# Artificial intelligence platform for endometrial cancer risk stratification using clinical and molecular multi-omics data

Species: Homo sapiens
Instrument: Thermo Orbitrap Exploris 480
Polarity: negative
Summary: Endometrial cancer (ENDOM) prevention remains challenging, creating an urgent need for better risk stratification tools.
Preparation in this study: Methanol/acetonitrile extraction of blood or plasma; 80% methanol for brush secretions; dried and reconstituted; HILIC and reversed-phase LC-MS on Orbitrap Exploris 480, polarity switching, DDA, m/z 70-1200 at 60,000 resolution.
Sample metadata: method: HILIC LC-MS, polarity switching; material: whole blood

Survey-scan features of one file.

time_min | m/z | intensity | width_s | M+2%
5.32 | 183.024 | 1.1e6 | 5 | -
5.32 | 318.065 | 1.0e6 | 5 | -
5.32 | 663.359 | 9.8e5 | 4 | -
5.32 | 141.067 | 9.6e5 | 5 | -
5.32 | 255.114 | 8.8e5 | 11 | -
5.32 | 117.069 | 7.3e5 | 7 | -
5.32 | 242.960 | 5.9e5 | 10 | -
5.32 | 1053.536 | 5.5e5 | 3 | -
5.32 | 178.018 | 5.5e5 | 5 | -
5.32 | 526.266 | 5.0e5 | 3 | -
5.32 | 555.245 | 4.9e5 | 5 | -
5.32 | 461.239 | 4.8e5 | 5 | -
5.33 | 71.014 | 6.3e6 | 7 | -
5.33 | 505.266 | 2.0e6 | 5 | -
5.33 | 111.020 | 1.7e6 | 4 | -
5.33 | 418.000 | 1.6e6 | 9 | -
5.33 | 608.343 | 1.6e6 | 5 | -
5.33 | 80.965 | 1.0e6 | 11 | -
5.33 | 331.176 | 8.7e5 | 7 | -
5.33 | 495.224 | 5.9e5 | 3 | -
5.33 | 518.228 | 4.8e5 | 3 | -
5.34 | 103.004 | 2.2e6 | 12 | -
5.34 | 303.669 | 2.0e6 | 5 | -
5.34 | 564.997 | 8.4e5 | 7 | -
5.34 | 554.243 | 7.8e5 | 5 | -
5.34 | 84.009 | 5.8e5 | 5 | -
5.34 | 104.035 | 5.2e5 | 5 | -
5.34 | 255.622 | 5.0e5 | 3 | -
5.35 | 209.104 | 6.2e6 | 5 | -
5.35 | 150.023 | 4.9e6 | 5 | -
5.35 | 116.928 | 3.5e6 | 5 | -
5.35 | 111.020 | 3.5e6 | 3 | -
5.35 | 163.040 | 3.0e6 | 7 | -
5.35 | 196.073 | 3.0e6 | 5 | -
5.35 | 146.082 | 2.8e6 | 6 | -
5.35 | 287.052 | 2.8e6 | 4 | -
5.35 | 163.025 | 2.4e6 | 22 | -
5.35 | 265.137 | 1.8e6 | 4 | -
5.35 | 276.618 | 1.7e6 | 5 | -
5.35 | 242.034 | 1.7e6 | 5 | -
5.35 | 269.088 | 1.6e6 | 11 | -
5.35 | 259.013 | 1.2e6 | 9 | -
5.35 | 531.280 | 1.1e6 | 5 | -
5.35 | 157.014 | 1.1e6 | 5 | -
5.35 | 217.048 | 9.9e5 | 7 | -
5.35 | 130.051 | 9.6e5 | 7 | -
5.35 | 235.072 | 7.9e5 | 5 | -
5.35 | 158.046 | 7.5e5 | 5 | -
5.35 | 803.393 | 7.1e5 | 3 | -
5.35 | 421.260 | 6.9e5 | 5 | -
5.35 | 184.073 | 6.4e5 | 4 | -
5.35 | 215.995 | 6.4e5 | 3 | -
5.35 | 242.052 | 6.3e5 | 17 | -
5.35 | 282.618 | 6.0e5 | 5 | -
5.35 | 129.019 | 5.2e5 | 17 | -
5.35 | 283.119 | 5.0e5 | 7 | -
5.36 | 327.063 | 2.5e6 | 5 | -
5.36 | 202.072 | 2.0e6 | 5 | -
5.36 | 73.030 | 1.4e6 | 31 | -
5.36 | 244.130 | 1.4e6 | 5 | -
5.36 | 119.050 | 1.3e6 | 7 | -
5.36 | 383.123 | 1.3e6 | 4 | -
5.36 | 408.678 | 1.2e6 | 5 | -
5.36 | 198.075 | 1.0e6 | 6 | -
5.36 | 207.089 | 5.6e5 | 3 | -
5.36 | 236.079 | 5.0e5 | 4 | -
5.36 | 313.071 | 5.0e5 | 3 | -
5.37 | 71.014 | 8.7e6 | 7 | -
5.37 | 237.091 | 7.5e6 | 5 | 7
5.37 | 262.070 | 1.8e6 | 6 | -
5.37 | 144.030 | 1.7e6 | 7 | -
5.37 | 117.019 | 1.1e6 | 14 | -
5.37 | 213.113 | 9.7e5 | 5 | -
5.37 | 93.035 | 7.8e5 | 7 | -
5.37 | 176.039 | 7.5e5 | 5 | -
5.37 | 218.023 | 7.0e5 | 6 | -
5.37 | 227.964 | 6.7e5 | 5 | -
5.37 | 405.105 | 6.4e5 | 3 | -
5.37 | 343.037 | 5.6e5 | 5 | -
5.37 | 421.078 | 5.0e5 | 3 | -
5.38 | 180.034 | 2.8e6 | 6 | -
5.38 | 143.035 | 2.7e6 | 13 | -
5.38 | 218.033 | 2.6e6 | 9 | -
5.38 | 283.068 | 1.5e6 | 5 | -
5.38 | 336.657 | 1.5e6 | 5 | -
5.38 | 304.160 | 1.4e6 | 5 | -
5.38 | 202.049 | 1.1e6 | 8 | -
5.38 | 329.028 | 7.1e5 | 7 | -
5.38 | 173.093 | 5.4e5 | 5 | -
5.38 | 424.031 | 5.1e5 | 12 | -
5.38 | 238.025 | 5.1e5 | 4 | -
5.38 | 151.026 | 4.8e5 | 10 | -
5.38 | 144.067 | 4.8e5 | 12 | -
5.39 | 75.009 | 6.9e6 | 7 | -
5.39 | 95.014 | 1.6e6 | 13 | -
5.39 | 481.208 | 1.3e6 | 4 | -
5.39 | 171.077 | 9.2e5 | 5 | -
5.39 | 345.228 | 8.2e5 | 5 | -
5.39 | 274.112 | 8.1e5 | 5 | -
5.39 | 302.110 | 7.5e5 | 4 | -
5.39 | 607.350 | 6.6e5 | 5 | -
5.39 | 417.155 | 5.6e5 | 5 | -
5.39 | 125.024 | 5.4e5 | 13 | -
5.39 | 423.275 | 5.3e5 | 4 | -
5.39 | 275.610 | 5.0e5 | 7 | -
5.40 | 85.029 | 7.6e6 | 11 | -
5.40 | 101.024 | 7.4e6 | 13 | -
5.40 | 541.266 | 3.7e6 | 5 | 8
5.40 | 119.035 | 2.6e6 | 9 | -
5.40 | 253.057 | 1.4e6 | 9 | -
5.40 | 230.115 | 1.3e6 | 5 | -
5.40 | 83.014 | 1.2e6 | 15 | -
5.40 | 239.077 | 8.0e5 | 13 | -
5.40 | 609.363 | 6.0e5 | 3 | -
5.40 | 102.056 | 5.1e5 | 13 | -
5.42 | 311.666 | 4.8e6 | 5 | -
5.42 | 87.009 | 4.2e6 | 13 | -
5.42 | 321.147 | 2.3e6 | 9 | -
5.42 | 624.339 | 1.6e6 | 5 | -
5.42 | 295.173 | 1.2e6 | 5 | -
5.42 | 78.919 | 1.2e6 | 13 | -
5.42 | 80.917 | 1.1e6 | 18 | -
5.42 | 114.028 | 1.0e6 | 13 | -
5.42 | 98.025 | 1.0e6 | 18 | -
5.42 | 175.072 | 8.9e5 | 6 | -
5.42 | 172.991 | 7.4e5 | 5 | -
5.42 | 152.108 | 7.1e5 | 5 | -
5.42 | 323.163 | 7.1e5 | 10 | -
5.42 | 115.076 | 7.0e5 | 7 | -
5.42 | 202.108 | 4.9e5 | 8 | -
5.42 | 401.698 | 4.9e5 | 3 | -
5.43 | 161.046 | 7.9e6 | 19 | -
5.43 | 172.098 | 5.6e6 | 5 | -
5.43 | 248.150 | 3.2e6 | 6 | -
5.43 | 131.035 | 2.2e6 | 16 | -
5.43 | 855.849 | 1.6e6 | 7 | 37
5.43 | 110.098 | 1.1e6 | 6 | -
5.43 | 132.067 | 8.3e5 | 5 | -
5.43 | 221.067 | 7.8e5 | 11 | -
5.43 | 271.067 | 5.9e5 | 9 | -
5.43 | 181.966 | 5.7e5 | 6 | -
5.43 | 317.169 | 5.4e5 | 4 | -
5.44 | 149.046 | 6.8e6 | 10 | -
5.44 | 116.929 | 4.6e6 | 12 | -
5.44 | 111.056 | 2.7e6 | 4 | -
5.44 | 189.088 | 1.0e6 | 6 | -
5.44 | 182.997 | 8.4e5 | 5 | -
5.44 | 491.229 | 7.0e5 | 5 | -
5.44 | 117.929 | 6.3e5 | 14 | -
5.44 | 304.152 | 5.8e5 | 5 | -
5.44 | 344.655 | 5.8e5 | 3 | -
5.44 | 99.009 | 5.7e5 | 15 | -
5.44 | 169.062 | 4.9e5 | 5 | -
5.44 | 193.051 | 4.8e5 | 4 | -
5.45 | 265.181 | 2.9e6 | 5 | -
5.45 | 320.053 | 1.5e6 | 5 | -
5.45 | 114.020 | 1.4e6 | 7 | -
5.45 | 335.649 | 1.3e6 | 7 | -
5.45 | 346.993 | 1.1e6 | 7 | -
5.45 | 310.658 | 9.0e5 | 3 | -
5.45 | 97.030 | 5.1e5 | 18 | -
5.45 | 301.119 | 5.1e5 | 13 | -
5.46 | 368.109 | 2.1e6 | 18 | -
5.46 | 102.020 | 1.8e6 | 13 | -
5.46 | 276.618 | 1.4e6 | 4 | -
5.46 | 153.019 | 1.2e6 | 5 | -
5.46 | 157.062 | 1.1e6 | 5 | -
5.46 | 277.069 | 9.7e5 | 5 | -
5.46 | 253.130 | 7.0e5 | 5 | -
5.46 | 467.192 | 6.8e5 | 5 | -
5.46 | 320.079 | 5.7e5 | 9 | -
5.46 | 100.934 | 5.5e5 | 15 | -
5.46 | 194.046 | 5.4e5 | 5 | -
5.46 | 109.041 | 5.3e5 | 10 | -
5.46 | 91.004 | 5.2e5 | 11 | -
5.47 | 155.046 | 7.4e6 | 6 | -
5.47 | 127.051 | 5.7e6 | 5 | -
5.47 | 85.030 | 4.9e6 | 7 | -
5.47 | 111.056 | 4.2e6 | 4 | -
5.47 | 145.062 | 1.6e6 | 5 | -
5.47 | 615.246 | 1.2e6 | 5 | -
5.47 | 156.030 | 8.4e5 | 6 | -
5.47 | 429.123 | 6.0e5 | 4 | -
5.47 | 167.108 | 5.2e5 | 5 | -
5.47 | 478.199 | 5.1e5 | 5 | -
5.48 | 129.067 | 4.1e6 | 5 | 4
5.48 | 625.359 | 2.2e6 | 6 | 12
5.48 | 101.072 | 1.5e6 | 5 | -
5.48 | 312.176 | 1.5e6 | 5 | -
5.48 | 272.982 | 1.5e6 | 5 | -
5.48 | 195.051 | 1.2e6 | 18 | -
5.48 | 128.072 | 9.9e5 | 9 | -
5.48 | 174.054 | 8.8e5 | 7 | -
5.48 | 154.087 | 6.9e5 | 5 | -
5.48 | 369.102 | 5.6e5 | 4 | -
5.49 | 196.073 | 5.5e6 | 5 | -
5.49 | 110.072 | 1.1e6 | 5 | -
5.49 | 355.013 | 7.4e5 | 5 | -
5.50 | 526.213 | 3.1e6 | 5 | -
5.50 | 163.061 | 8.9e5 | 7 | -
